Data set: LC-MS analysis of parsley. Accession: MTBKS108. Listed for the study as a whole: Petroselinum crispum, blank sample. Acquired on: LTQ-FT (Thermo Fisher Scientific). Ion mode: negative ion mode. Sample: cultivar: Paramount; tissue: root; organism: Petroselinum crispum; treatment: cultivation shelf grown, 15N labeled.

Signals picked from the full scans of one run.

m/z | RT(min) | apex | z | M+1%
181.0712 | 59.06 | 1.6e4 | - | -
857.2504 | 59.06 | 1.5e4 | 1 | 46
467.2416 | 59.18 | 6.9e4 | 1 | 21
745.3033 | 59.18 | 1.7e4 | 1 | 48
567.2296 | 59.22 | 4.9e4 | 1 | 24
553.2141 | 59.26 | 3.4e4 | 1 | 34
625.2346 | 59.34 | 1.6e4 | 1 | 28
1101.3611 | 59.34 | 1.3e4 | 1 | 60
785.2972 | 59.39 | 1.1e4 | 1 | 38
599.2557 | 59.43 | 3.3e4 | 1 | 34
799.2587 | 59.43 | 1.7e4 | 1 | 47
1033.3063 | 59.47 | 1.5e4 | 1 | 55
582.2274 | 59.51 | 1.2e4 | - | -
649.2709 | 59.56 | 1.2e4 | 1 | 26
551.2348 | 59.64 | 2.3e4 | 1 | 30
585.2265 | 59.64 | 2.1e4 | 1 | 29
629.2659 | 59.73 | 1.1e4 | 1 | 26
925.4796 | 59.90 | 3.7e4 | 1 | 47
784.2826 | 59.94 | 1.5e4 | - | -
743.2560 | 59.99 | 2.5e4 | 1 | 34
436.2183 | 60.20 | 1.2e4 | 1 | 34
800.2775 | 60.24 | 1.6e4 | - | -
317.1887 | 60.28 | 3.2e4 | 1 | 19
769.2898 | 60.28 | 1.9e4 | 1 | 41
567.2294 | 60.32 | 4.4e4 | 1 | 29
498.2110 | 60.32 | 2.1e4 | 1 | 19
407.2334 | 60.36 | 1.3e4 | 1 | 17
565.2137 | 60.40 | 6.2e4 | 1 | 31
435.2283 | 60.40 | 1.3e4 | 1 | 19
663.2864 | 60.44 | 2.1e4 | 1 | 39
831.2844 | 60.48 | 1.1e4 | 1 | 38
627.2501 | 60.57 | 1.6e4 | 1 | 31
971.4859 | 60.61 | 2.8e4 | 1 | 48
597.2399 | 60.61 | 1.7e4 | - | -
798.2619 | 60.66 | 1.2e4 | - | -
1032.3089 | 60.70 | 2.5e4 | - | -
516.1490 | 60.70 | 2.4e4 | - | -
799.2586 | 60.74 | 5.0e4 | 1 | 40
785.2794 | 60.79 | 4.9e4 | 1 | 36
773.2714 | 60.79 | 1.2e4 | 1 | 40
789.3025 | 60.83 | 2.1e4 | 1 | 40
800.2774 | 61.04 | 1.3e4 | - | -
597.2398 | 61.26 | 2.8e4 | 1 | 28
645.2760 | 61.26 | 1.1e4 | 1 | 27
799.2587 | 61.39 | 2.8e4 | 1 | 41
453.2385 | 61.43 | 1.3e4 | - | -
727.2609 | 61.47 | 1.9e4 | 1 | 37
683.2527 | 61.47 | 1.1e4 | 1 | 34
793.4372 | 61.51 | 1.6e4 | 1 | 48
975.2878 | 61.51 | 1.4e4 | 1 | 49
697.2859 | 61.55 | 2.3e4 | 1 | 37
728.2846 | 61.55 | 1.4e4 | - | -
715.3284 | 61.55 | 1.2e4 | 1 | 39
743.2558 | 61.55 | 1.2e4 | 1 | 30
638.2535 | 61.68 | 3.1e4 | - | -
485.1981 | 61.72 | 1.5e4 | 1 | 23
565.2138 | 61.72 | 1.3e4 | 1 | 40
784.2828 | 61.76 | 1.4e4 | - | -
181.0713 | 61.76 | 1.4e4 | - | -
671.2765 | 61.80 | 2.1e4 | 1 | 38
329.2332 | 61.92 | 5.4e4 | 1 | 20
800.2794 | 62.03 | 6.4e4 | - | -
310.0705 | 62.07 | 2.5e4 | - | -
667.1555 | 62.07 | 1.8e4 | - | -
1370.5251 | 62.07 | 1.5e4 | - | -
1189.3868 | 62.11 | 4.3e4 | - | -
589.2120 | 62.11 | 1.6e4 | - | -
1191.3899 | 62.11 | 1.3e4 | - | -
614.1751 | 62.15 | 2.6e4 | - | -
690.9477 | 62.15 | 2.0e4 | - | -
552.7577 | 62.15 | 1.8e4 | - | -
1107.4004 | 62.15 | 1.5e4 | - | -
1252.9961 | 62.15 | 1.5e4 | - | -
368.5072 | 62.15 | 1.1e4 | - | -
502.5078 | 62.15 | 1.1e4 | - | -
308.0707 | 62.19 | 5.5e4 | 1 | 12
750.2107 | 62.19 | 5.3e4 | - | -
567.2067 | 62.19 | 5.2e4 | 1 | 31
562.0762 | 62.19 | 5.1e4 | - | -
612.6509 | 62.19 | 5.1e4 | - | -
516.9773 | 62.19 | 5.0e4 | - | -
1120.6286 | 62.19 | 4.7e4 | - | -
1124.1287 | 62.19 | 4.6e4 | - | -
748.6503 | 62.19 | 3.8e4 | - | -
481.1371 | 62.19 | 3.8e4 | - | -
1127.6502 | 62.19 | 3.6e4 | - | -
747.0965 | 62.19 | 3.5e4 | - | -
1122.3759 | 62.19 | 3.3e4 | - | -
563.8372 | 62.19 | 3.3e4 | - | -
518.8403 | 62.19 | 3.2e4 | - | -
518.4667 | 62.19 | 2.9e4 | 2 | 35
1125.8864 | 62.19 | 2.9e4 | - | -
614.1673 | 62.19 | 2.9e4 | - | -
690.9372 | 62.19 | 2.6e4 | - | -
483.7235 | 62.19 | 2.6e4 | - | -
479.8541 | 62.19 | 2.4e4 | - | -
483.0742 | 62.19 | 2.4e4 | - | -
1418.5958 | 62.19 | 2.4e4 | - | -
482.1037 | 62.19 | 2.4e4 | - | -
520.7170 | 62.19 | 2.3e4 | - | -
751.7776 | 62.19 | 2.2e4 | - | -
552.7514 | 62.19 | 2.1e4 | - | -
482.4267 | 62.19 | 2.0e4 | - | -
567.1981 | 62.19 | 1.9e4 | 1 | 33
552.7636 | 62.19 | 1.9e4 | - | -
1105.4908 | 62.19 | 1.9e4 | - | -
561.6376 | 62.19 | 1.7e4 | - | -
480.1743 | 62.19 | 1.5e4 | - | -
520.3407 | 62.19 | 1.4e4 | - | -
480.8156 | 62.19 | 1.4e4 | - | -
481.7810 | 62.19 | 1.4e4 | - | -
844.0945 | 62.19 | 1.4e4 | - | -
448.2628 | 62.19 | 1.4e4 | - | -
565.6093 | 62.19 | 1.4e4 | - | -
559.8901 | 62.19 | 1.2e4 | - | -
345.4769 | 62.19 | 1.2e4 | - | -
1118.8867 | 62.19 | 1.1e4 | - | -
567.1641 | 62.19 | 1.1e4 | - | -
368.5113 | 62.19 | 1.1e4 | - | -
517.7209 | 62.23 | 5.8e4 | - | -
519.2147 | 62.23 | 5.6e4 | 1 | 29
562.9553 | 62.23 | 5.5e4 | - | -
962.2566 | 62.23 | 4.9e4 | - | -
275.0801 | 62.23 | 4.9e4 | - | -
614.7437 | 62.23 | 4.8e4 | - | -
967.4293 | 62.23 | 4.6e4 | - | -
561.1998 | 62.23 | 3.6e4 | - | -
677.0259 | 62.23 | 3.5e4 | - | -
113.4478 | 62.23 | 3.5e4 | - | -
560.3262 | 62.23 | 3.4e4 | - | -
673.2271 | 62.23 | 3.0e4 | - | -
675.7550 | 62.23 | 3.0e4 | - | -
839.1741 | 62.23 | 2.8e4 | - | -
610.5725 | 62.23 | 2.8e4 | - | -
846.0783 | 62.23 | 2.7e4 | - | -
847.0737 | 62.23 | 2.6e4 | - | -
614.1856 | 62.23 | 2.4e4 | - | -
690.9597 | 62.23 | 2.4e4 | - | -
615.7957 | 62.23 | 2.1e4 | - | -
966.1309 | 62.23 | 2.1e4 | - | -
789.6606 | 62.23 | 2.1e4 | - | -
518.0937 | 62.23 | 2.0e4 | - | -
674.4885 | 62.23 | 2.0e4 | - | -
1354.0168 | 62.23 | 1.9e4 | - | -
671.9701 | 62.23 | 1.8e4 | - | -
1348.9412 | 62.23 | 1.8e4 | - | -
1419.5217 | 62.23 | 1.8e4 | 2 | 133
559.4553 | 62.23 | 1.8e4 | - | -
516.2358 | 62.23 | 1.8e4 | - | -
517.3487 | 62.23 | 1.8e4 | - | -
845.0852 | 62.23 | 1.8e4 | - | -
519.5894 | 62.23 | 1.6e4 | 2 | 90
840.1528 | 62.23 | 1.6e4 | - | -
564.7219 | 62.23 | 1.5e4 | - | -
841.1350 | 62.23 | 1.4e4 | - | -
564.2793 | 62.23 | 1.3e4 | - | -
368.5169 | 62.23 | 1.3e4 | - | -
1129.4189 | 62.23 | 1.3e4 | - | -
519.9648 | 62.23 | 1.3e4 | - | -
227.3016 | 62.23 | 1.2e4 | - | -
964.8359 | 62.26 | 5.8e4 | - | -
959.6907 | 62.26 | 3.9e4 | - | -
1134.4231 | 62.26 | 3.0e4 | - | -
565.2364 | 62.26 | 3.0e4 | 1 | 28
227.1010 | 62.26 | 2.6e4 | - | -
690.9687 | 62.26 | 2.6e4 | - | -
613.6956 | 62.26 | 2.1e4 | 2 | 102
1381.8817 | 62.26 | 2.1e4 | - | -
562.5156 | 62.26 | 2.0e4 | - | -
450.5070 | 62.26 | 1.8e4 | - | -
480.4947 | 62.26 | 1.8e4 | - | -
789.6748 | 62.26 | 1.8e4 | - | -
1343.9057 | 62.26 | 1.8e4 | - | -
566.2203 | 62.26 | 1.8e4 | - | -
368.5217 | 62.26 | 1.7e4 | - | -
560.7626 | 62.26 | 1.6e4 | - | -
1105.5188 | 62.26 | 1.6e4 | - | -
1165.4791 | 62.26 | 1.4e4 | 1 | 49
567.3770 | 62.26 | 1.3e4 | - | -
325.1643 | 62.26 | 1.3e4 | - | -
960.9721 | 62.26 | 1.3e4 | - | -
516.7297 | 62.26 | 1.2e4 | - | -
502.5240 | 62.26 | 1.1e4 | - | -
567.2921 | 62.26 | 1.1e4 | - | -
1190.3915 | 62.30 | 2.5e4 | - | -
552.7768 | 62.30 | 1.8e4 | - | -
181.0716 | 62.30 | 1.8e4 | - | -
1244.5003 | 62.30 | 1.7e4 | 2 | 112
1162.4253 | 62.30 | 1.4e4 | 2 | 98
1173.4231 | 62.34 | 2.1e4 | 1 | 49
1188.3812 | 62.34 | 2.0e4 | - | -
1157.4521 | 62.34 | 1.9e4 | 1 | 69
1353.5257 | 62.34 | 1.8e4 | 1 | 85
784.2844 | 62.37 | 2.7e4 | - | -
565.2147 | 62.37 | 2.3e4 | - | -
667.1552 | 62.37 | 1.4e4 | 1 | 47
727.2617 | 62.51 | 2.0e4 | 1 | 40
595.2608 | 62.51 | 1.1e4 | 1 | 26
743.2564 | 62.64 | 1.8e4 | 1 | 38
581.2450 | 62.72 | 2.0e4 | 1 | 27
